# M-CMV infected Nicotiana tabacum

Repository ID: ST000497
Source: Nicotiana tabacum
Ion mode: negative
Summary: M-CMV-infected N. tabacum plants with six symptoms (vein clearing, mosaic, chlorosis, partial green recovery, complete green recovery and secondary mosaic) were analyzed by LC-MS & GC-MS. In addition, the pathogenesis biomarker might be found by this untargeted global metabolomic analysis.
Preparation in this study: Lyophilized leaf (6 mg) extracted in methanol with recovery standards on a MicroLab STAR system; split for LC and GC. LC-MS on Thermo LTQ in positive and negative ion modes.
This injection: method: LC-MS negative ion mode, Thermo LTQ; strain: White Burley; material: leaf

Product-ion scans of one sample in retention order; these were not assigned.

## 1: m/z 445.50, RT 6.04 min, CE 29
190.98 12
295.24 6
313.30 100
314.24 20
331.41 19
332.37 5
415.29 39
416.42 14
427.38 15
428.48 5

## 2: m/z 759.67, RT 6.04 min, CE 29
627.71 100
628.69 36

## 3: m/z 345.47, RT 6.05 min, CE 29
313.33 100
314.24 24
331.26 29
332.24 8

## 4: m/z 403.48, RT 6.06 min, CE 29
148.82 12
313.25 80
314.29 20
331.27 17
332.27 5
387.22 100
388.38 29

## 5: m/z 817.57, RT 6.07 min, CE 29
537.35 95
538.48 22
555.43 2
561.38 100
562.42 25
579.39 4

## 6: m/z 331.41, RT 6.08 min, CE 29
313.38 100
314.37 21
331.32 25

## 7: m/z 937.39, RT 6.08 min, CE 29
540.27 7
555.30 79
627.30 4
907.59 100
908.67 2

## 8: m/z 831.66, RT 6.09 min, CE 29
537.37 10
575.44 17
576.43 4
699.74 100
700.74 33
741.80 82
742.77 34

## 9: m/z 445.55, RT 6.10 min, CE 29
177.10 6
191.00 13
295.29 5
313.17 100
314.21 22
331.31 20
332.39 5
415.46 41
416.45 12
427.34 14
428.48 5

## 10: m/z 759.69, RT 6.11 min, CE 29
627.59 100
628.63 40

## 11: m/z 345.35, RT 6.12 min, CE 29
313.32 100
314.24 23
331.31 28
332.31 7

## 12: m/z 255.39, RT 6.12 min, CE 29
237.10 11
238.28 2
255.10 100
